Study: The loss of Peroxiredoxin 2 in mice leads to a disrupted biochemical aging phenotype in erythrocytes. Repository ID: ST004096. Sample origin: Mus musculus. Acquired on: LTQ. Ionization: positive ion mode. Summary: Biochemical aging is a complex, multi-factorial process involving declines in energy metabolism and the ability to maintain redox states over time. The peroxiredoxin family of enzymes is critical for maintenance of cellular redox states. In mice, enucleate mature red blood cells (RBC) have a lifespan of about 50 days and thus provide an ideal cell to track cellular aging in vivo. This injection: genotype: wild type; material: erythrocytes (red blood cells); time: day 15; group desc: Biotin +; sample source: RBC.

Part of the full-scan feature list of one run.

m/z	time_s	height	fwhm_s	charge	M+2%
654.7	38	1.9e4	3	1	-
764.4	38	1.8e4	3	-	-
362.8	38	1.7e4	5	-	-
950.3	38	1.4e4	3	-	-
870.5	38	1.3e4	3	-	-
463.8	38	1.3e4	4	-	-
707.8	38	1.2e4	1	1	-
786.6	38	1.1e4	5	-	-
738.7	38	9.4e3	2	-	-
984.5	38	9.0e3	3	-	-
544.6	38	8.7e3	5	-	-
790.5	38	8.5e3	2	1	-
782.5	38	7.4e4	3	-	-
209.0	38	7.3e4	3	-	-
530.7	38	7.1e4	4	1	28
594.4	38	6.3e4	4	1	-
866.4	38	6.1e4	3	1	-
526.5	38	5.6e4	3	-	-
564.6	38	5.4e4	3	1	24
746.4	38	5.2e4	3	1	-
800.4	38	5.2e4	3	1	29
512.6	38	5.2e4	3	1	-
328.9	38	4.9e4	5	-	-
850.4	38	4.8e4	3	1	-
816.4	38	4.1e4	2	-	-
666.6	38	4.0e4	4	1	24
784.5	38	3.5e4	3	1	-
882.4	38	3.5e4	2	1	-
444.6	38	3.4e4	2	-	-
700.6	38	3.3e4	3	-	-
884.5	38	3.2e4	2	-	-
748.4	38	3.1e4	3	-	-
918.4	38	3.1e4	3	1	17
868.4	38	3.0e4	3	-	-
818.5	38	2.7e4	4	1	-
807.5	38	2.5e4	1	1	28
610.5	38	2.4e4	3	-	-
639.3	38	2.0e4	3	-	-
757.5	38	1.7e4	2	-	-
909.6	38	1.7e4	2	-	-
891.5	38	1.7e4	2	1	-
840.7	38	1.7e4	2	-	-
830.4	38	1.6e4	4	-	-
634.6	38	1.5e4	2	-	-
916.3	38	1.4e4	1	-	-
976.6	38	1.4e4	2	-	-
935.4	38	1.3e4	3	-	-
781.8	38	1.2e4	2	-	-
970.3	38	1.2e4	3	-	-
842.6	38	1.1e4	2	-	-
986.4	38	1.1e4	2	-	-
656.9	38	1.1e4	4	-	-
952.5	38	9.6e3	3	-	-
536.6	38	8.9e3	3	-	-
857.4	38	8.8e3	2	-	-
774.6	38	8.2e3	3	-	-
739.6	38	8.2e3	3	-	-
780.6	38	7.8e3	3	-	-
798.4	38	7.2e4	3	1	-
766.5	38	7.1e4	4	-	-
834.5	38	6.5e4	2	1	26
716.5	38	6.4e4	3	1	22
580.6	38	6.2e4	4	-	-
596.5	38	5.4e4	3	-	-
664.5	38	5.2e4	3	1	-
750.6	38	5.1e4	2	-	-
814.4	38	4.9e4	4	1	-
732.4	38	4.8e4	3	1	-
211.2	38	4.7e4	3	-	-
374.6	38	4.0e4	3	-	-
678.4	38	3.2e4	4	1	-
768.5	38	2.9e4	3	1	-
528.5	38	2.8e4	3	1	-
612.5	38	2.8e4	2	-	-
852.5	38	2.3e4	2	-	-
629.9	38	2.2e4	2	-	-
723.0	38	2.1e4	3	1	-
588.3	38	2.0e4	2	-	-
734.5	38	2.0e4	5	-	-
898.4	38	1.9e4	3	-	-
604.5	38	1.8e4	2	-	-
411.7	38	1.7e4	5	-	-
900.4	38	1.7e4	3	1	-
689.6	38	1.7e4	2	-	-
638.5	38	1.7e4	2	-	-
706.8	38	1.7e4	2	-	-
886.6	38	1.6e4	2	-	-
859.5	38	1.6e4	2	-	-
639.6	38	1.5e4	3	-	-
773.1	38	1.5e4	2	-	-
620.7	38	1.4e4	3	1	-
756.5	38	1.4e4	2	-	-
688.5	38	1.4e4	2	-	-
671.6	38	1.4e4	2	-	-
571.7	38	1.3e4	1	-	-
588.9	38	1.3e4	3	-	-
705.7	38	1.3e4	2	-	-
570.6	38	1.2e4	1	-	-
704.7	38	1.2e4	2	-	-
740.7	38	1.2e4	3	-	-
